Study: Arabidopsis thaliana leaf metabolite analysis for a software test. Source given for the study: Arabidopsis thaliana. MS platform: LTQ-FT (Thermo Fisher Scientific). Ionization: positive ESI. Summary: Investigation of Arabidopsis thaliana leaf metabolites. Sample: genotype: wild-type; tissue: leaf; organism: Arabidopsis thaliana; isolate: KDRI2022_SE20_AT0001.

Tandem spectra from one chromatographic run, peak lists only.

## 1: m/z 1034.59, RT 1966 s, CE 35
855.67: 100
1005.68: 86
901.22: 76
743.13: 75
1003.45: 68
872.38: 66
754.23: 61
884.47: 52
887.11: 51
935.51: 35
873.55: 34
693.56: 28
1016.82: 25
736.56: 21

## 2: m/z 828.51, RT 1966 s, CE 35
810.08: 100
504.31: 73
693.06: 72
742.12: 70
811.88: 66
697.86: 59
805.72: 56
747.01: 55
571.24: 46
527.98: 44
753.49: 43
565.45: 42
687.46: 38
366.22: 36

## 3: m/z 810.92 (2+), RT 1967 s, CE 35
736.33: 100
737.04: 97
680.03: 96
788.12: 29
1164.53: 29
722.62: 27
666.03: 26
1165.55: 24
1065.46: 16
793.15: 14
1221.53: 11
680.84: 10
1222.48: 8
727.61: 8

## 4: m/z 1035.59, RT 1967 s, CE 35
1017.59: 100
695.37: 82
743.18: 44
873.41: 37
897.28: 37
709.21: 36
725.39: 29
921.46: 25
533.44: 24
892.47: 22
859.64: 21
822.19: 19
963.31: 19
696.31: 18

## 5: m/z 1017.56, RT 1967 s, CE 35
420.39: 100
999.65: 86
597.34: 85
998.97: 59
855.19: 56
985.99: 52
590.85: 48
927.60: 43
741.17: 42
917.95: 40
338.18: 38
413.23: 35
1000.66: 32
967.49: 31

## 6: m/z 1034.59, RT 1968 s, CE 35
982.34: 100
1016.53: 57
695.09: 31
874.07: 29
368.38: 23
1000.38: 23
826.18: 19
627.35: 16
965.46: 15
907.54: 14
755.81: 13
872.38: 11
458.06: 9
947.05: 9

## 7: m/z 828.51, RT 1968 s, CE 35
505.05: 100
810.34: 69
760.85: 61
566.66: 53
537.30: 48
357.20: 47
476.26: 43
746.92: 40
554.77: 40
726.54: 38
553.23: 37
684.70: 29
786.42: 27
350.23: 26

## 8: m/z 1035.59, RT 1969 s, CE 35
695.32: 100
743.43: 35
921.50: 34
1017.63: 31
991.62: 28
727.29: 25
775.41: 21
1003.26: 21
581.13: 20
445.16: 19
347.06: 19
873.32: 18
613.11: 18
989.36: 18

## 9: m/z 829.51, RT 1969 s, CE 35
797.35: 100
583.37: 82
811.38: 80
505.18: 68
797.98: 47
653.31: 38
565.25: 35
553.41: 35
783.55: 30
680.20: 25
709.91: 20
485.26: 18
537.35: 16
569.27: 15

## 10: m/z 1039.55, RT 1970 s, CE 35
867.38: 100
1021.46: 29
713.27: 28
837.36: 19
769.32: 17
695.37: 15
754.33: 11
855.41: 10
877.43: 9
767.28: 7
547.24: 7
729.32: 7
591.29: 6
953.35: 6

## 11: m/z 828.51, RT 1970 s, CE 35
811.72: 100
670.08: 94
504.78: 86
683.00: 79
786.99: 78
810.55: 75
519.46: 66
742.24: 59
638.21: 55
669.09: 47
558.60: 47
809.31: 46
768.38: 45
793.59: 43

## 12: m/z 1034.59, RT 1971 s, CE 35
1016.47: 100
721.19: 50
956.49: 38
695.39: 33
696.60: 29
743.23: 29
872.31: 25
741.32: 25
831.52: 24
742.09: 21
710.42: 16
965.56: 15
806.37: 14
347.46: 14

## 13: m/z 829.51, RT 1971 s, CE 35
797.27: 100
583.39: 83
797.90: 80
811.35: 74
505.18: 72
584.39: 38
799.51: 35
654.16: 32
653.20: 32
553.34: 27
473.22: 26
532.88: 24
485.20: 24
813.14: 21

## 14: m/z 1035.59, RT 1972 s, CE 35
743.34: 100
1017.53: 78
695.34: 51
533.29: 35
1007.53: 17
696.37: 15
581.07: 14
526.60: 13
838.75: 13
711.09: 13
989.08: 13
801.93: 12
967.35: 12
855.49: 12

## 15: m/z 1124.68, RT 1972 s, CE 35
1066.60: 100
1065.63: 50
1106.64: 24
1105.73: 14
995.55: 7
994.54: 4
1038.63: 4
1096.61: 3
1037.74: 2

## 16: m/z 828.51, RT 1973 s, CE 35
810.14: 100
795.65: 44
753.89: 43
810.91: 31
786.14: 28
504.61: 27
537.24: 27
558.01: 24
798.65: 24
796.51: 22
697.23: 21
742.53: 20
648.25: 20
653.22: 19

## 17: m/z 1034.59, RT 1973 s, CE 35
872.36: 100
1016.41: 71
757.08: 53
918.03: 16
853.52: 15
696.43: 14
722.99: 13
990.15: 12
884.49: 6

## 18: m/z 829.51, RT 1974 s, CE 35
811.31: 100
797.33: 72
583.38: 41
797.97: 38
537.18: 35
652.95: 34
505.23: 25
631.97: 24
657.20: 24
533.15: 23
565.27: 20
553.37: 19
653.81: 18
485.08: 16

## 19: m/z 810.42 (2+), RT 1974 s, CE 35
736.51: 100
680.02: 55
1164.45: 17
666.05: 14
722.36: 11
793.17: 11
788.46: 9
1165.51: 9
787.76: 9
727.61: 8
1065.37: 8
1221.42: 8
723.08: 6
737.38: 5

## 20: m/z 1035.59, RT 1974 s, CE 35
695.29: 100
743.37: 53
1017.19: 53
873.32: 49
963.45: 44
439.21: 43
989.52: 32
778.51: 26
676.59: 24
365.67: 24
684.45: 23
849.54: 22
754.29: 22
718.81: 22

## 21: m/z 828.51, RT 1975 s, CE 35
810.11: 100
752.93: 56
796.18: 49
666.15: 47
797.17: 43
754.02: 35
746.43: 32
553.10: 32
750.16: 31
558.83: 30
567.45: 29
683.53: 26
564.96: 25
745.05: 24

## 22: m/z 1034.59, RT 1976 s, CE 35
696.26: 100
975.77: 90
743.53: 74
997.02: 65
694.47: 64
808.57: 52
1017.48: 49
873.43: 47
915.35: 45
1012.54: 40
822.39: 40
695.34: 38
989.22: 34
976.71: 32

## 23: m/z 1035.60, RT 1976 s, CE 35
695.31: 100
909.38: 37
989.45: 36
1017.61: 32
963.69: 31
742.89: 31
743.50: 28
727.29: 28
843.17: 27
1003.58: 26
861.55: 22
812.04: 22
771.48: 18
744.27: 16

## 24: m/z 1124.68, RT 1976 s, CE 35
1066.57: 100
1065.58: 25
1106.63: 23
1105.79: 8
995.67: 7
1038.61: 3
1096.76: 3
1062.73: 2

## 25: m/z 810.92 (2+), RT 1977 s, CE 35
736.58: 100
679.99: 54
788.04: 21
1164.52: 18
722.63: 15
1165.57: 14
793.05: 11
666.47: 9
1221.59: 8
665.79: 8
737.39: 8
1065.46: 7
680.84: 5
727.54: 5

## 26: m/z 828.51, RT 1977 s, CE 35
796.13: 100
812.40: 56
811.25: 55
537.42: 51
652.21: 46
697.41: 45
746.82: 45
810.18: 37
687.23: 37
753.67: 32
653.01: 31
816.54: 29
504.85: 28
552.97: 27

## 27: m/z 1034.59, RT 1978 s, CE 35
599.18: 100
974.57: 48
694.99: 42
554.50: 38
743.20: 30
363.17: 28
437.56: 28
695.68: 24
783.59: 23
872.53: 22
918.47: 17
710.38: 16
635.82: 15
581.83: 12

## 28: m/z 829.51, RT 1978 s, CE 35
797.30: 100
811.29: 98
798.06: 62
583.12: 47
559.02: 42
537.20: 35
710.14: 32
645.32: 31
505.23: 30
424.72: 25
657.32: 25
485.21: 23
533.33: 22
553.42: 20

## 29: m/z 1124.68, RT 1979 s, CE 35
1066.58: 100
1065.54: 42
1106.68: 24
1105.73: 10
995.54: 7
1096.75: 4
994.57: 4
1038.71: 4
1037.85: 2

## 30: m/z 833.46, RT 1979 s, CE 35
505.23: 100
569.23: 65
763.40: 5
506.17: 4
671.36: 3
351.22: 2
499.16: 2
